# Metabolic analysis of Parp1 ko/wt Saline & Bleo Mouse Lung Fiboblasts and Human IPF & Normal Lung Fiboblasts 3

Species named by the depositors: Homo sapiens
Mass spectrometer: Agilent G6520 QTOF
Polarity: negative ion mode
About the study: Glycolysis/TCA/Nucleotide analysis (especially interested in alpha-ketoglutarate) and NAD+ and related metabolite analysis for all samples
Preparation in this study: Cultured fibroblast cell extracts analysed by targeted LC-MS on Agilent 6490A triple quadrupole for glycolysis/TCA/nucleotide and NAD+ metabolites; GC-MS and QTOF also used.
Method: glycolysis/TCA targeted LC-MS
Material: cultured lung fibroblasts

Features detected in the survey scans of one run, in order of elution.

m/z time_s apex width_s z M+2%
349.001 301 1.8e3 12 - -
208.070 301 1.3e3 14 - -
541.136 301 1.3e3 54 - -
150.041 301 1.1e3 37 - -
769.511 301 1.1e3 33 - -
740.374 301 9.1e2 22 - -
424.200 301 8.7e2 10 - -
285.102 302 2.0e3 4 - -
1031.013 303 1.0e3 25 - -
265.170 303 7.8e2 10 - -
278.221 304 1.6e3 8 - -
228.081 304 1.3e3 22 - -
198.159 304 8.0e2 7 - -
245.140 305 2.1e3 21 - -
375.216 305 1.9e3 30 - -
353.194 305 1.2e3 4 - -
475.291 305 1.1e3 26 - -
202.022 305 9.0e2 20 - -
455.239 306 1.2e3 13 - -
200.173 307 3.6e3 24 - -
473.181 307 1.1e3 33 - -
891.310 307 1.1e3 9 - -
221.014 307 9.9e2 34 - -
635.208 307 8.1e2 13 - -
377.231 308 2.2e3 34 - -
297.145 308 1.4e3 12 - -
336.226 308 1.1e3 19 - -
247.042 308 9.3e2 13 - -
770.512 309 1.0e3 39 - -
792.565 310 1.0e3 7 - -
380.081 310 1.0e3 9 - -
261.186 310 9.6e2 7 - -
706.631 310 9.0e2 16 - -
285.100 311 2.0e3 106 - -
636.185 311 1.3e3 31 - -
278.217 311 1.2e3 12 - -
311.157 311 1.1e3 30 - -
197.014 311 1.0e3 11 - -
706.634 311 8.6e2 45 - -
459.284 311 8.5e2 9 - -
291.170 312 3.4e3 34 - -
584.245 312 2.1e3 29 - -
242.217 312 1.6e3 6 - -
337.237 312 1.5e3 15 - -
297.142 312 1.4e3 36 - -
223.019 312 1.2e3 17 - -
1008.006 312 9.9e2 50 - -
603.954 312 8.4e2 15 - -
195.138 313 2.1e3 27 - -
221.065 313 1.6e3 20 - -
352.220 313 1.3e3 37 - -
235.177 313 9.5e2 16 - -
729.282 313 8.4e2 40 - -
389.182 313 8.3e2 10 - -
414.137 314 1.9e3 31 - -
755.978 314 1.3e3 19 - -
552.329 314 1.3e3 16 - -
337.038 314 1.1e3 14 - -
586.245 314 1.1e3 22 - -
208.073 314 1.0e3 55 - -
337.231 314 1.0e3 13 - -
795.297 314 1.0e3 38 - -
341.205 314 8.8e2 12 - -
529.268 314 8.6e2 7 - -
538.189 315 1.3e3 53 - -
272.230 315 1.1e3 25 - -
174.990 315 1.1e3 15 - -
550.180 315 8.1e2 9 - -
682.588 316 3.1e3 108 - -
361.238 316 2.5e3 23 - -
332.264 316 1.4e3 13 - -
176.045 316 1.2e3 36 - -
501.296 316 1.1e3 21 - -
275.054 316 9.7e2 14 - -
554.212 316 8.3e2 11 - -
215.164 317 3.0e3 27 - -
796.244 317 1.7e3 35 - -
294.176 317 1.6e3 7 - -
455.233 317 1.1e3 7 - -
311.220 317 1.0e3 12 - -
213.150 318 2.3e3 27 - -
363.016 318 8.1e2 8 - -
185.153 319 3.6e3 29 - -
230.121 319 1.7e3 24 - -
240.165 319 1.2e3 13 - -
682.241 319 1.2e3 26 1 -
261.058 320 1.7e3 19 - -
453.177 320 1.5e3 42 - -
121.031 320 1.2e3 42 - -
193.051 320 1.1e3 11 - -
807.493 320 8.3e2 4 - -
999.016 320 7.8e2 29 - -
265.158 320 7.8e2 9 - -
572.480 321 1.3e3 76 - -
116.169 321 1.2e3 52 - -
871.381 321 9.4e2 26 1 -
247.042 321 8.8e2 6 - -
196.074 322 2.6e3 52 - -
201.148 322 1.1e3 26 - -
188.009 322 9.9e2 10 - -
